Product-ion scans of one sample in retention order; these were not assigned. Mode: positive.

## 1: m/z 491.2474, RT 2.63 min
strong (>30%): 70.0318 263.1251
medium (5-30%): 72.0476 86.0654 102.0262 110.0434 120.0543 129.0770 156.0546 166.0648 181.0774 183.1294 197.1096 201.1050 211.1261 229.1020 264.1281 279.1212

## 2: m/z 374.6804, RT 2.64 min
strong (>30%): 86.0656 120.0543 129.0769 147.0895 167.0602 185.0725 244.1503
medium (5-30%): 70.0317 84.0495 130.0610 155.0591 197.1097 215.1212 217.1164 226.1384 233.0790 243.1186 245.1537

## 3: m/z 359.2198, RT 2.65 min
strong (>30%): 86.0653 120.0542 129.0768 143.0939 201.1047
medium (5-30%): 70.0320 84.0495 110.0434 132.0766 136.0517 141.0782 155.0953 156.0543 156.0797 158.0762 175.0985 183.0938 189.1036

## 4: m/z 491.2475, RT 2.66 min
strong (>30%): 70.0317 120.0544 136.0512 183.1292 211.1263 233.1124 261.1096 263.1251
medium (5-30%): 86.0654 116.0436 129.0769 155.0588 169.1122 201.1046 217.1166 229.1384 264.1282 279.1210

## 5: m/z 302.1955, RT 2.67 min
strong (>30%): 86.0653 143.0939
medium (5-30%): 70.0320 84.0489 87.0686 110.0433 120.0544 129.0766
weak (<5%): 132.0759 144.0976

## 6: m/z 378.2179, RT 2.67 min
strong (>30%): 86.0656 120.0542 129.0767 155.0588 183.1289 187.1246 244.1503
medium (5-30%): 70.0317 84.0497 110.0434 121.0579 127.0610 130.0612 147.0890 156.0552 199.1614 226.1388 337.2132

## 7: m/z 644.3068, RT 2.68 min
strong (>30%): 70.0317 86.0656 120.0546 125.0453 127.0609 129.0769 155.0587 159.0692 171.0549 183.1292 226.1027 244.1141 256.1301 284.1261 399.1594 641.3670 642.3598 644.3057

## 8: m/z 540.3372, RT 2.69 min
strong (>30%): 183.1294 211.1266 330.1925 427.2493
medium (5-30%): 70.0317 86.0655 98.0305 120.0540 126.0293 129.0769 155.0587 184.1328 195.0936 212.1292 233.1341 308.1862 312.1804 428.2525

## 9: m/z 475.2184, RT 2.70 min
strong (>30%): 171.0554 229.1383
medium (5-30%): 70.0315 86.0653 110.0437 120.0543 129.0767 153.0432 155.0592 183.1295 219.0627 230.1416
weak (<5%): 127.0609 136.0515 143.0939 159.0367 217.1165

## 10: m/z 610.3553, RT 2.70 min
strong (>30%): 183.1293 211.1263 212.0856 286.1639 325.1773 610.3557
medium (5-30%): 70.0314 86.0653 120.0540 127.0609 129.0768 136.0509 155.0591 169.1127 197.1094 287.1662 309.1464 497.2680

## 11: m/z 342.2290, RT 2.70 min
strong (>30%): 70.0316 86.0655 229.1383
medium (5-30%): 72.0479 84.0496 110.0440 120.0543 129.0765 132.0764 183.1292 185.1447 199.1623 211.1260 230.1416 231.1520

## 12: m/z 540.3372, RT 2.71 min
strong (>30%): 183.1293 211.1266 330.1924 427.2493
medium (5-30%): 70.0317 86.0655 98.0308 126.0292 129.0769 184.1325 195.0937 212.1295 233.1338 308.1856 312.1810 331.1952 428.2525 540.3364

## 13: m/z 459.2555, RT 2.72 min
strong (>30%): 169.1122 263.1252 360.1830
medium (5-30%): 70.0315 86.0653 98.0308 120.0542 126.0291 195.0939 197.1095 264.1284 361.1859
weak (<5%): 129.0767

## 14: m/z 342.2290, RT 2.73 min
strong (>30%): 70.0317 86.0655 183.1288 185.1449 229.1379
medium (5-30%): 72.0476 84.0497 110.0434 120.0542 129.0770 132.0768 199.1622 211.1262 231.1528 235.1026 245.1714
weak (<5%): 156.0539 230.1416

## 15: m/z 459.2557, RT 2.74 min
strong (>30%): 169.1123 263.1254 360.1831
medium (5-30%): 70.0317 98.0309 126.0292 197.1097 264.1287 361.1864
weak (<5%): 120.0543 195.0939

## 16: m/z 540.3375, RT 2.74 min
strong (>30%): 183.1294 211.1266 330.1927 427.2495
medium (5-30%): 70.0316 86.0655 98.0308 126.0294 129.0771 184.1323 195.0939 212.1297 233.1340 308.1856 312.1810 331.1956 428.2529 540.3358

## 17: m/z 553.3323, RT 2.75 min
strong (>30%): 212.0855 229.1383
medium (5-30%): 70.0317 86.0654 120.0545 129.0769 167.0606 183.1291 184.0885 195.0578 211.1266 230.1416 309.1348 325.1767 326.1638 343.1882 440.2454 553.3317

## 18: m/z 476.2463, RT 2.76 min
strong (>30%): 70.0317 120.0542 127.0609 155.0589 217.1161 223.0909 245.1133 320.1497
medium (5-30%): 86.0655 110.0432 129.0766 136.0513 156.0602 218.1193 274.1418 302.1388 321.1523 377.1738

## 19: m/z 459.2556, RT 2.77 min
strong (>30%): 169.1122 263.1252 360.1830
medium (5-30%): 70.0317 98.0309 126.0292 197.1097 264.1284 361.1862
weak (<5%): 195.0938

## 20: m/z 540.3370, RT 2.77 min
strong (>30%): 183.1293 211.1265 330.1923 427.2494
medium (5-30%): 70.0318 86.0654 98.0309 120.0543 126.0291 129.0767 184.1322 195.0940 212.1293 233.1340 308.1857 312.1808 331.1949 428.2528

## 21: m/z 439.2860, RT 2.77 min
strong (>30%): 229.1387 326.1970
medium (5-30%): 70.0317 86.0655 98.0308 120.0542 126.0294 183.1293 211.1266 230.1417 327.2001

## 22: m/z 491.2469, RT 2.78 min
strong (>30%): 70.0316 120.0543 136.0510 199.0891 217.1163 227.0861 229.1019 245.1117 344.1721
medium (5-30%): 86.0654 129.0767 183.0930 183.1288 228.0892 229.1388 233.1123 247.1135 345.1750

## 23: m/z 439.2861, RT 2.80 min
strong (>30%): 229.1386 326.1973
medium (5-30%): 70.0317 86.0654 98.0308 120.0545 126.0293 183.1293 211.1266 230.1419 327.2004

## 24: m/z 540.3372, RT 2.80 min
strong (>30%): 183.1292 211.1266 330.1926 427.2494
medium (5-30%): 70.0317 86.0654 98.0309 120.0541 126.0290 129.0769 184.1325 195.0941 212.1297 233.1343 308.1860 312.1812 331.1956 428.2529

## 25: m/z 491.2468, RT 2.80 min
strong (>30%): 70.0318 120.0544 199.0891 227.0860 229.1017 245.1133 344.1722
medium (5-30%): 86.0655 129.0769 136.0512 183.0928 183.1291 188.0513 201.0846 217.1165 233.1127 246.1164 281.1369

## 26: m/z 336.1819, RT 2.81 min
strong (>30%): 120.0543
medium (5-30%): 86.0654 110.0434 121.0577 143.0940 177.0816

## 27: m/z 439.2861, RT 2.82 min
strong (>30%): 229.1385 326.1971
medium (5-30%): 70.0317 86.0654 98.0308 120.0543 126.0290 183.1292 211.1264 230.1418 327.2000
weak (<5%): 195.0939

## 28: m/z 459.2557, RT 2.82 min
strong (>30%): 169.1121 263.1252 360.1832
medium (5-30%): 70.0317 86.0653 98.0308 120.0542 126.0291 195.0941 197.1097 264.1284 361.1857
weak (<5%): 129.0769

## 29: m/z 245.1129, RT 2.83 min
strong (>30%): 120.0542 154.0509
medium (5-30%): 70.0318 98.0306 103.0256 153.0432 155.0538 172.0911 217.1163 245.1134
weak (<5%): 121.0578

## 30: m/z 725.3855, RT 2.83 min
strong (>30%): 212.0856 286.1639 497.2683
medium (5-30%): 70.0317 183.1292 184.0884 195.0581 201.1048 211.1266 213.0884 244.1140 287.1669 309.1448 377.2103 394.2378 400.2121 422.2336 498.2716

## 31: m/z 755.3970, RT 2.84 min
strong (>30%): 212.0856 229.1386 440.2448
medium (5-30%): 70.0316 86.0656 155.0589 167.0601 183.1295 184.0885 213.0884 226.1023 230.1414 244.1146 316.1403 343.1884 427.2502 441.2474 527.2438

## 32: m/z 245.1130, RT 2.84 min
strong (>30%): 120.0543 154.0510
medium (5-30%): 70.0316 98.0307 103.0258 153.0432 155.0544 172.0909 217.1161 245.1136
weak (<5%): 121.0578

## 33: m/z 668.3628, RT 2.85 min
strong (>30%): 212.0855 229.1386 440.2451
medium (5-30%): 70.0317 167.0601 184.0882 195.0577 201.1052 213.0880 230.1417 309.1365 326.1611 343.1884 441.2480
weak (<5%): 423.2177

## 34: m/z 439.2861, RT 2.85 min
strong (>30%): 183.1293 229.1386 326.1974
medium (5-30%): 70.0318 86.0655 98.0307 120.0543 126.0292 129.0770 211.1264 230.1418 327.2008
weak (<5%): 195.0936

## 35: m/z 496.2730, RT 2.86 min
strong (>30%): 70.0317 86.0657 110.0432 120.0543 129.0769 136.0513 183.1292 229.1384
medium (5-30%): 127.0608 143.0939 155.0591 169.1127 173.1076 197.1103 211.1269 266.0994 326.1959 351.1928

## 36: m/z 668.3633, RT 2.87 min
strong (>30%): 212.0856 229.1388 440.2452
medium (5-30%): 70.0318 167.0602 184.0884 195.0577 201.1051 213.0883 230.1419 309.1361 326.1620 343.1885 441.2481
weak (<5%): 183.1298

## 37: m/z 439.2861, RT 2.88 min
strong (>30%): 183.1293 211.1264 229.1386 326.1971
medium (5-30%): 70.0317 86.0656 98.0307 116.0437 120.0544 126.0295 129.0768 184.1325 212.1292 230.1414 324.2169 327.2001
weak (<5%): 110.0434

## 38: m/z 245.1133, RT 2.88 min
strong (>30%): 120.0540 154.0511
medium (5-30%): 70.0320 98.0307 103.0253 110.0430 121.0574 153.0431 172.0911 217.1180 245.1117
weak (<5%): 86.0656 111.9985 126.0519 137.0477 155.0545

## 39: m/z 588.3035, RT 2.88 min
strong (>30%): 199.0889 217.1165 227.0860 229.1021 263.1254 344.1725 360.1832
medium (5-30%): 70.0316 86.0656 120.0544 129.0768 155.0590 183.1294 201.1044 245.1125 247.1138 345.1752 585.3132

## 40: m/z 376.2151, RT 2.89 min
strong (>30%): 120.0543 229.1383
medium (5-30%): 70.0316 86.0654 103.0255 110.0435 121.0580 129.0767 143.0940 146.0368 159.0692 169.1122 183.1292 188.0507 217.1171 230.1414
weak (<5%): 84.0491 233.1493

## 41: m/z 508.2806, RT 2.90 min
strong (>30%): 70.0317 120.0544 136.0511 155.0592 183.1295 217.1166 229.1383 233.1125 244.1507 245.1133 261.1096 337.2142 365.2102
medium (5-30%): 147.0893 226.1385 252.1200 326.1975 338.2167

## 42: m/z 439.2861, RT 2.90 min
strong (>30%): 183.1292 211.1265 229.1384
medium (5-30%): 70.0316 86.0654 98.0307 116.0435 120.0545 126.0291 184.1325 212.1296 230.1416 324.2178 326.1967

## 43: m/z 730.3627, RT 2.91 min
strong (>30%): 244.1504 730.3618
medium (5-30%): 70.0316 129.0768 147.0895 217.1165 226.1385 245.1135 245.1537 340.1234 391.2270 488.2833
weak (<5%): 459.2020

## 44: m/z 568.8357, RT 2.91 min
strong (>30%): 229.1384 230.0975 326.1973
medium (5-30%): 70.0317 86.0654 120.0541 129.0767 136.0511 183.1295 211.1270 213.0697 226.1023 231.1001 243.1198 327.2007 339.1933 360.1824 468.2420

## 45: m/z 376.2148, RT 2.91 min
strong (>30%): 86.0657 120.0544 229.1384
medium (5-30%): 70.0315 72.0476 84.0498 110.0437 121.0579 129.0767 132.0557 159.0700 166.0644 172.0936 183.1289 185.1449 187.0662 217.1174 230.1429

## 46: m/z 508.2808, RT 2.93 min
strong (>30%): 70.0317 120.0544 136.0512 155.0590 183.1294 217.1165 229.1385 233.1126 244.1507 261.1097 337.2139 365.2101
medium (5-30%): 129.0770 147.0894 245.1138 252.1197 326.1971 338.2174

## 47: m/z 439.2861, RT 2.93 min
strong (>30%): 183.1293 211.1265 229.1386
medium (5-30%): 70.0317 86.0655 98.0307 116.0437 120.0543 126.0294 184.1320 212.1299 230.1416 324.2176 326.1970
weak (<5%): 129.0768 136.0516 327.1995

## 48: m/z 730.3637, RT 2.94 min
strong (>30%): 129.0767 217.1166 244.1504 730.3660
medium (5-30%): 70.0315 86.0656 120.0541 136.0514 155.0593 183.1299 211.1269 226.1385 244.1149 245.1131 245.1537 340.1226 341.1726 344.1725

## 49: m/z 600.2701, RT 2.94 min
strong (>30%): 70.0316 86.0655 120.0544 129.0766 136.0509 155.0588 183.1292 197.1096 209.0745 211.1265 215.1214 217.1163 226.1024 229.1385 244.1144 338.1256 427.2484 489.2677

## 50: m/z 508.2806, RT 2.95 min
strong (>30%): 70.0317 120.0542 136.0511 155.0590 183.1293 217.1163 229.1384 233.1121 244.1504 326.1969 337.2140 365.2097
medium (5-30%): 86.0657 129.0767 147.0893 245.1133 252.1201 261.1094

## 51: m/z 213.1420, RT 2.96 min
strong (>30%): 72.0479 140.1189
medium (5-30%): 70.0320 72.0117 81.0372 84.0491 86.0661 93.0139 95.0286 98.0309 100.0468 110.0437 113.0073 114.0637 138.1030 154.0509 168.1158 185.1454

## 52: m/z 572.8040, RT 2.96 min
strong (>30%): 136.0511 215.1217 217.1162 229.1384 243.1187 244.1500 263.1251 265.1046 337.2139 360.1827
medium (5-30%): 86.0655 120.0541 129.0769 155.0589 183.1292 245.1130 247.0934 365.2105

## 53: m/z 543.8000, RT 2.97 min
strong (>30%): 70.0318 86.0652 120.0542 129.0771 136.0512 155.0589 183.1290 207.0953 211.1263 215.1214 217.1168 244.1506 245.1133 263.1255 337.2135 360.1838
medium (5-30%): 229.1387 365.2103

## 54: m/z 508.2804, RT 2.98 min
strong (>30%): 120.0543 136.0510 183.1292 211.1263 229.1387 282.1685 326.1972
medium (5-30%): 70.0316 86.0656 129.0767 155.0588 157.1109 185.1085 217.1170 233.1126 244.1509 261.1097 337.2135

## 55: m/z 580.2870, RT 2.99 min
strong (>30%): 120.0544 129.0768 268.1266 433.2133 580.2864
medium (5-30%): 70.0318 86.0653 166.0649 181.0776 183.1292 209.0747 211.1263 217.1154 240.1294 251.0999 286.1378 313.1437 434.2177

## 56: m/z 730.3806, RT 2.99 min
strong (>30%): 217.1167 227.0862 245.1131 344.1723
medium (5-30%): 70.0315 86.0654 120.0541 129.0769 155.0591 183.1291 199.0896 211.1264 229.1380 240.1191 244.1142 341.1721 345.1741 588.3025

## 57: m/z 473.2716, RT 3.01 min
strong (>30%): 217.1163 229.1384
medium (5-30%): 70.0315 86.0653 110.0436 120.0543 129.0768 155.0591 183.1288 218.1193 230.1414 245.1141 263.1250
weak (<5%): 127.0610 201.1057

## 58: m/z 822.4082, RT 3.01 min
strong (>30%): 169.1123 197.1095 263.1251 326.1608 560.2695 588.3017
medium (5-30%): 166.0648 209.0739 235.0920 264.1283 327.1639 332.1513 374.1635 392.1744 397.2013 532.2747 561.2732 589.3042

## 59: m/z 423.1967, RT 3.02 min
strong (>30%): 120.0543 188.0510
medium (5-30%): 84.0498 86.0653 110.0433 121.0575 129.0769 146.0364 159.0692 177.0815 189.0547 191.0985 205.0784
weak (<5%): 70.0315 183.1288

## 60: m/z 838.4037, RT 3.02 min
strong (>30%): 169.1121 197.1097 229.1379 263.1251 326.1605 588.3022
medium (5-30%): 120.0543 129.0763 166.0645 183.1291 223.0909 244.1133 327.1634 348.1473 392.1756 427.2489 576.2641 589.3035

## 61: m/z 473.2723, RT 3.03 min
strong (>30%): 229.1385
medium (5-30%): 70.0317 86.0655 110.0438 120.0543 129.0769 155.0590 167.0601 183.1293 201.1053 211.1270 217.1163 230.1414 245.1128
weak (<5%): 127.0609 169.1122 218.1200 263.1257

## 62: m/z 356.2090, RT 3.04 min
strong (>30%): 84.0131 86.0655 129.0399 197.1098
medium (5-30%): 70.0313 84.0494 87.0681 110.0430 120.0542 129.0762 130.0418 132.0766 136.0504 169.1116 198.1115 199.1608
weak (<5%): 170.0392 195.1296

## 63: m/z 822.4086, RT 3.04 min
strong (>30%): 169.1123 197.1102 229.1390 263.1251 326.1609 560.2698 588.3025
medium (5-30%): 120.0546 129.0772 136.0513 166.0645 235.0935 244.1144 327.1643 332.1506 397.2006 561.2720 589.3036

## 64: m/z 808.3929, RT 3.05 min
strong (>30%): 70.0316 86.0656 120.0542 129.0769 136.0508 155.0589 169.1125 183.1297 197.1098 211.1261 229.1383 244.1147 263.1249 318.1328 326.1602 341.1726 427.2486 546.2546

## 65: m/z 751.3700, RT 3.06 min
strong (>30%): 136.0513 166.0653 169.1123 197.1100 233.1126 261.1094 263.1251 326.1609 360.1833 489.2307 751.3687
medium (5-30%): 70.0315 120.0544 129.0769 183.1291 209.0751 461.2351 490.2341

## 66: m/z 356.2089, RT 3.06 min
strong (>30%): 86.0654 110.0434 120.0547 129.0772 197.1094
medium (5-30%): 70.0312 84.0131 84.0496 87.0684 112.0590 129.0405 132.0763 136.0515 169.1127 170.0384 183.1304 195.1307 198.1106

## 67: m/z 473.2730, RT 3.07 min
strong (>30%): 70.0318 86.0656 120.0544 129.0770 183.1287 211.1266 217.1169 229.1382
medium (5-30%): 84.0496 110.0433 136.0507 155.0592 155.0945 169.1120 197.1094 201.1047 245.1139 263.1251

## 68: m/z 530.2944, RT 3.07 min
strong (>30%): 127.0610 155.0589 229.1385
medium (5-30%): 70.0317 120.0542 230.1416 284.1270 302.1386
weak (<5%): 156.0619 183.1293 217.1167

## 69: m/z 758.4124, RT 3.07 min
strong (>30%): 227.0865 244.1139 344.1727
medium (5-30%): 70.0317 86.0654 120.0546 129.0764 155.0591 169.1122 183.1290 199.0891 211.1274 217.1162 229.1389 245.1131 345.1756 360.1828 588.3013

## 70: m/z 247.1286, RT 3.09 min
strong (>30%): 120.0542 174.1068
medium (5-30%): 91.0236 103.0255 105.0409 113.0071 117.0427 121.0581 130.0406 156.0662 157.0785
weak (<5%): 72.0470 85.0084 100.0482 110.0430 148.0525 175.1088

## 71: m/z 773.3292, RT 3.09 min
strong (>30%): 207.1059 229.1380 235.1033 465.2199 493.2150 515.2218 773.3290
medium (5-30%): 70.0312 86.0652 110.0437 120.0544 129.0767 155.0592 244.1141 418.1660 494.2184 612.2917 640.2873

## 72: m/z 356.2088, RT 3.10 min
strong (>30%): 86.0654 197.1098
medium (5-30%): 70.0322 84.0132 84.0495 87.0680 110.0438 120.0540 129.0403 129.0765 130.0394 132.0765 136.0504 141.0428 195.1299 198.1122
weak (<5%): 127.0621

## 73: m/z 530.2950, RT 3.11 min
strong (>30%): 127.0610 155.0589 229.1385
medium (5-30%): 70.0317 120.0543 156.0618 183.1292 230.1416 284.1266
weak (<5%): 217.1165 302.1381

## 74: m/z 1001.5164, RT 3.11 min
strong (>30%): 594.3239 1001.5149
medium (5-30%): 229.1388 230.0975 337.2140 365.2102 530.2936 595.3263 741.3942 744.4092 772.4062 773.4084
weak (<5%): 155.0587 261.1099 338.2166 366.2140 577.2969 984.4894

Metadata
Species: Paenibacillus
Mass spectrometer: impact HD
Time: 48 h
Medium: Nutrient Broth
Material: bacterial culture extract
Project: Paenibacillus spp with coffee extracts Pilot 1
